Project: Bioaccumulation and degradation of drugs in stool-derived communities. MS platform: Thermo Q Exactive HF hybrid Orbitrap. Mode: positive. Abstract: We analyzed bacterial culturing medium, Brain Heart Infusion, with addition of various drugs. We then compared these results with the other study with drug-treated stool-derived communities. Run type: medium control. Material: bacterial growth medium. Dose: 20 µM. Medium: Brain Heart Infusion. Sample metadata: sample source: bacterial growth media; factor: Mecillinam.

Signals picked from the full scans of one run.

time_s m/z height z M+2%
164 835.4174 5.9e5 - -
164 413.2028 5.8e5 - -
164 188.0918 4.9e5 - -
164 278.1240 4.6e5 - -
164 148.0427 4.4e5 - -
164 438.2354 4.1e5 - -
164 472.2045 4.1e5 - -
164 390.1870 3.6e6 1 -
164 430.2297 3.6e6 1 -
164 244.6471 2.8e6 2 -
164 320.1816 2.3e6 1 -
164 528.2662 2.1e6 1 -
164 488.2876 1.6e6 1 -
164 450.2560 1.5e6 - -
164 162.0761 1.3e6 - -
164 284.1969 8.6e5 - -
164 868.4052 8.1e5 1 -
164 152.0568 6.9e5 - -
164 387.1511 6.8e5 - -
164 212.1031 5.9e5 - -
164 354.2135 4.2e5 - -
164 61.0402 3.9e5 - -
164 357.1769 3.3e6 - -
164 91.5521 2.3e6 - -
164 212.1758 1.9e6 - -
164 110.0715 1.8e6 - -
164 91.5540 1.6e6 - -
164 251.1503 1.4e6 - -
164 458.2247 1.1e6 - -
164 559.3275 9.8e5 1 -
164 516.2666 9.5e5 - -
164 393.2497 7.5e5 - -
164 338.1350 7.3e5 - -
164 430.3024 6.9e5 - -
164 471.2563 6.9e5 - -
164 224.1129 6.4e5 - -
164 223.1555 4.6e5 - -
164 377.1747 4.3e5 - -
164 388.1953 4.2e5 - -
164 235.1190 4.2e5 - -
164 475.2521 3.8e5 - -
164 406.1822 3.6e5 - -
164 540.3177 3.6e5 - -
164 286.1762 3.4e5 - -
165 266.1864 4.3e6 1 -
165 310.1398 2.8e6 - -
165 157.0972 1.9e6 - -
165 316.1505 1.4e6 - -
165 129.1024 1.4e6 - -
165 275.1351 1.2e6 - -
165 218.1137 8.8e5 - -
165 64.7019 8.5e5 - -
165 284.1217 7.9e5 - -
165 322.1432 7.2e5 - -
165 474.3289 6.7e5 - -
165 64.7030 4.9e5 - -
165 476.2623 4.8e5 - -
165 377.2220 4.5e5 - -
165 496.7616 4.4e5 - -
165 91.8030 4.2e5 - -
165 490.2513 4.0e5 - -
165 145.5788 3.7e5 - -
165 234.1238 3.6e5 - -
165 231.1107 2.2e6 - -
165 595.3202 2.0e6 1 -
165 263.1141 1.4e6 - -
165 416.2867 1.3e6 1 -
165 478.2301 1.2e6 1 -
165 375.2388 1.1e6 - -
165 328.1977 1.0e6 - -
165 279.1452 7.4e5 - -
165 386.2035 7.1e5 - -
165 295.2494 7.0e5 - -
165 458.3088 5.9e5 - -
165 674.2995 5.8e5 - -
165 363.1870 5.6e5 - -
165 242.1249 5.5e5 - -
165 240.1708 5.1e5 - -
165 288.1668 5.1e5 - -
165 654.8619 4.8e5 2 -
165 661.2864 4.4e5 - -
165 611.3158 4.1e5 - -
166 336.2282 3.6e6 1 -
166 437.2507 3.4e6 1 -
166 345.2497 3.2e6 1 -
166 360.1501 2.7e6 - -
166 573.3143 2.6e6 1 -
166 357.2497 2.1e6 - -
166 422.2496 2.0e6 - -
166 687.3330 1.8e6 2 -
166 557.3660 1.7e6 1 -
166 543.2774 1.3e6 1 -
166 361.2083 1.2e6 - -
166 659.3361 1.1e6 - -
166 360.2688 9.5e5 - -
166 562.2724 9.0e5 - -
166 385.2560 8.7e5 - -
166 179.1285 8.4e5 - -
166 193.1316 6.9e5 - -
166 326.1345 5.2e5 - -
166 182.9852 4.8e5 - -
166 557.2930 4.6e5 - -
166 429.7313 4.1e5 - -
166 592.3084 4.1e5 - -
166 292.1029 3.9e5 - -
166 761.3826 3.9e5 - -
166 447.2087 3.8e5 - -
166 334.1608 4.7e6 1 -
166 142.0976 3.9e6 - -
166 233.1497 2.1e6 - -
166 304.1614 1.4e6 - -
166 722.3177 1.3e6 1 -
166 446.2246 1.3e6 - -
166 287.1169 1.0e6 - -
166 254.6477 9.0e5 - -
166 499.2591 8.1e5 - -
166 515.2832 7.2e5 - -
166 647.3242 5.9e5 - -
166 484.2660 5.2e5 - -
166 404.7555 4.9e5 - -
166 638.4236 4.8e5 - -
166 601.3191 4.2e5 - -
166 427.1852 4.1e5 - -
166 126.0551 3.3e5 - -
166 149.0267 4.5e6 - -
166 368.2296 3.1e6 1 -
166 253.0933 2.8e6 - -
166 64.5266 2.8e6 - -
166 383.2039 2.0e6 - -
166 653.3622 1.8e6 1 29
166 357.1882 1.4e6 - -
166 331.0993 1.3e6 - -
166 188.0352 1.3e6 - -
166 170.1653 1.0e6 - -
166 432.2084 1.0e6 - -
166 180.0866 9.8e5 - -
166 334.1439 8.0e5 - -
166 167.0527 7.6e5 - -
166 75.0268 7.0e5 - -
166 274.1764 5.2e5 - -
166 319.7155 5.1e5 - -
166 214.1185 4.5e5 - -
166 330.1663 4.2e5 - -
167 376.1716 2.8e6 - -
167 364.1614 2.2e6 - -
167 274.0919 2.0e6 - -
167 231.0977 1.8e6 - -
167 487.2169 1.4e6 - -
167 361.1981 1.3e6 - -
167 303.1453 7.7e5 - -
167 253.1296 6.0e5 - -
167 241.1296 5.5e5 - -
167 230.1862 4.7e6 1 -
167 340.1980 3.8e6 1 -
167 430.2299 3.4e6 - -
167 263.1063 2.5e6 - -
167 328.6935 1.9e6 2 -
167 345.1767 1.5e6 - -
167 502.2508 1.5e6 - -
167 423.2601 1.3e6 - -
167 693.2487 1.1e6 - -
167 433.1927 1.0e6 - -
167 296.0659 8.5e5 - -
167 623.3158 7.9e5 - -
167 390.7523 7.5e5 - -
167 476.2349 6.3e5 - -
167 523.2263 5.5e5 - -
167 430.2773 5.2e5 - -
168 184.0733 4.1e6 - -
168 389.2032 2.8e6 1 -
168 519.2293 2.8e6 1 -
168 656.3802 2.7e6 1 -
168 125.0003 2.5e6 - -
168 545.3081 2.3e6 - -
168 477.2198 2.1e6 - -
168 198.1236 1.7e6 - -
168 265.0851 1.7e6 - -
168 612.3007 1.6e6 - -
168 64.7776 1.4e6 - -
168 573.2878 9.8e5 - -
168 650.3674 9.6e5 - -
168 64.7787 9.0e5 - -
168 442.2772 8.4e5 - -
168 408.1978 8.3e5 - -
168 551.2909 8.2e5 - -
168 449.2244 8.0e5 - -
168 333.1656 6.6e5 - -
168 248.1131 5.1e5 - -
168 359.2653 4.4e6 - -
168 329.1823 2.6e6 - -
168 252.1708 2.6e6 - -
168 259.2751 1.9e6 - -
168 256.9529 1.8e6 - -
168 467.2612 1.1e6 - -
168 780.4972 1.1e6 - -
168 289.1508 1.1e6 - -
168 239.1390 1.0e6 - -
168 316.1627 1.0e6 - -
168 608.2957 9.2e5 - -
168 327.1663 9.0e5 - -
168 98.9846 8.5e5 - -
168 424.2192 8.5e5 - -
168 292.1502 8.4e5 - -
168 488.3076 8.0e5 - -
168 687.3916 6.6e5 - -
168 472.2397 6.5e5 - -
168 303.1549 5.6e5 - -
168 71.0739 5.1e5 - -
168 109.0690 3.4e6 - -
168 333.1920 3.3e6 - -
168 325.0429 1.6e6 - -
168 83.0608 1.6e6 - -
168 440.2253 1.2e6 - -
168 61.0316 9.8e5 - -
168 61.0326 7.8e5 - -
168 391.1823 7.3e5 - -
168 342.0699 7.1e5 - -
168 394.1277 7.0e5 - -
168 245.1263 7.0e5 - -
168 423.2349 6.3e5 - -
168 598.3916 5.7e5 - -
168 136.0618 5.4e5 - -
169 588.2989 2.0e6 - -
169 431.2136 1.8e6 - -
169 192.0867 1.3e6 - -
169 274.1397 1.3e6 - -
169 390.1980 1.2e6 - -
169 227.1027 1.1e6 - -
169 398.2035 1.1e6 - -
169 606.2615 1.0e6 - -
169 297.1080 7.6e5 - -
169 98.0240 7.5e5 - -
169 226.1550 7.4e5 - -
169 531.2774 7.3e5 - -
169 72.0499 6.6e5 - -
169 460.3131 6.2e5 - -
169 359.1564 6.0e5 - -
169 72.0511 5.0e5 - -
169 482.3089 4.9e5 - -
169 362.1556 2.7e6 - -
169 319.1401 2.2e6 - -
169 302.1349 1.5e6 - -
169 199.0826 1.4e6 - -
169 436.2403 1.3e6 - -
169 299.1006 8.7e5 - -
169 65.0485 8.0e5 - -
169 387.1990 6.9e5 - -
169 412.2192 6.9e5 - -
169 241.6577 6.1e5 - -
169 486.2333 6.1e5 - -
169 65.0495 6.0e5 - -
169 239.1506 4.6e5 - -
169 81.0174 4.5e5 - -
169 116.0345 4.3e6 - -
169 631.3231 4.2e6 1 -
169 151.0793 2.6e6 - -
169 385.1291 2.5e6 - -
169 620.2772 1.6e6 1 -
169 453.2457 1.4e6 - -
169 248.1241 1.2e6 - -
169 393.2248 1.2e6 - -
169 370.2084 1.1e6 - -
169 134.0579 1.1e6 - -
169 74.0242 9.5e5 - -
169 155.0427 8.2e5 - -
169 131.0340 7.9e5 - -
169 504.2300 7.5e5 - -
169 417.1986 7.1e5 - -
169 150.0761 6.8e5 - -
169 85.0289 6.2e5 - -
169 70.0293 5.1e5 - -
170 188.1758 4.3e6 1 -
170 359.2403 4.0e6 1 -
170 72.0813 2.7e6 - -
170 389.2508 2.7e6 1 -
170 201.0871 2.5e6 - -
170 678.3205 1.9e6 1 -
170 275.1252 1.8e6 - -
170 428.2867 1.6e6 - -
170 343.1727 1.4e6 - -
170 149.0576 1.4e6 - -
170 419.1774 1.0e6 - -
170 189.0871 9.2e5 - -
170 171.0765 6.4e5 - -
170 290.2085 5.9e5 - -
170 186.1237 5.6e5 - -
170 388.2191 5.3e5 - -
170 458.2974 5.2e5 - -
170 545.2568 4.1e5 - -
170 159.0765 4.4e6 1 -
170 203.1392 3.7e6 - -
170 301.1507 3.1e6 1 -
170 282.1184 2.7e6 - -
170 238.1550 2.7e6 - -
170 566.2935 1.9e6 1 -
170 364.1535 1.8e6 - -
170 283.6503 1.7e6 - -
170 379.2089 1.6e6 - -
170 373.2559 1.4e6 - -
170 402.2712 1.2e6 - -
170 359.1925 1.2e6 - -
170 218.1864 8.8e5 - -
170 228.1707 8.4e5 - -
170 354.2135 8.1e5 - -
170 365.2184 7.5e5 - -
170 446.2975 6.2e5 - -
170 422.2396 5.4e5 - -
170 360.2243 4.4e5 - -
170 114.0664 4.2e5 - -
170 352.1976 3.6e5 - -
170 494.2723 3.4e5 - -
170 499.3230 3.4e5 - -
171 326.1824 4.3e6 1 -
171 454.3026 3.2e6 1 -
171 204.0980 3.1e6 - -
171 458.2244 1.9e6 1 26
171 212.1394 1.9e6 - -
171 131.1292 1.8e6 - -
171 511.2510 1.7e6 1 -
171 198.0526 1.6e6 - -
171 447.2274 1.5e6 2 -
171 415.1939 1.3e6 1 -
171 408.2343 9.8e5 - -
171 649.8639 9.3e5 - -
171 371.2402 8.0e5 - -
171 254.1500 6.4e5 - -
171 99.3036 6.0e5 - -
171 189.1235 5.7e5 - -
171 427.2301 5.3e5 - -
171 442.3024 4.7e5 - -
171 99.3054 4.1e5 - -
171 558.2880 4.0e5 - -
171 552.2301 4.7e6 1 -
171 170.0925 3.8e6 - -
171 274.2125 3.0e6 - -
171 713.4192 2.3e6 1 -
171 227.6548 1.7e6 2 -
171 403.2301 1.7e6 1 -
171 211.1078 1.5e6 - -
171 213.1710 1.5e6 - -
171 533.2679 9.3e5 - -
171 164.1289 9.2e5 - -
171 374.2037 6.0e5 - -
171 172.1207 5.3e5 - -
171 264.1689 5.3e5 - -
171 173.0210 3.7e5 - -
171 644.3072 3.8e6 1 -
171 290.1346 3.6e6 1 -
171 341.2184 2.7e6 1 -
171 723.3646 2.4e6 3 -
171 315.1661 1.9e6 - -
171 278.1348 1.6e6 - -
171 343.2341 1.3e6 - -
171 519.2931 1.2e6 - -
171 679.6843 1.2e6 3 -
171 319.1500 1.1e6 - -
171 428.2141 1.0e6 - -
171 131.3327 7.9e5 - -
171 434.2246 6.4e5 - -
171 251.6528 6.1e5 - -
171 757.3728 5.9e5 - -
171 372.1879 5.8e5 - -
171 680.6866 5.3e5 - -
171 131.3358 5.1e5 - -
171 260.1609 3.9e5 - -
171 425.1663 3.7e5 - -
171 395.7447 3.6e5 - -
171 473.3087 3.6e5 - -
172 334.1609 4.5e6 - -
172 252.1078 4.3e6 1 -
172 463.2036 2.8e6 1 25
172 442.7477 2.3e6 2 -
172 234.0972 2.1e6 - -
172 348.0704 2.0e6 - -
172 387.1872 1.9e6 1 -
172 443.2181 1.9e6 2 -
172 450.2571 1.4e6 - -
172 351.2029 1.2e6 - -
172 502.2988 1.1e6 - -
172 288.2278 1.0e6 - -
172 287.1171 8.7e5 - -
172 485.2349 8.2e5 - -
172 157.1336 8.0e5 - -
172 488.2828 7.5e5 - -
172 507.2692 7.5e5 - -
172 423.2229 6.7e5 - -
172 214.6344 6.3e5 - -
172 325.1130 6.3e5 - -
172 596.3765 5.7e5 - -
172 369.7292 5.6e5 - -
172 268.1655 5.5e5 - -
172 432.2817 5.2e5 - -
172 332.1457 4.7e5 - -
172 669.3572 4.5e5 - -
172 452.2498 4.1e5 - -
172 103.1232 4.1e5 - -
172 405.7816 3.9e5 - -
172 416.2140 2.6e6 1 -
172 428.2617 2.5e6 1 -
172 600.2987 2.2e6 1 -
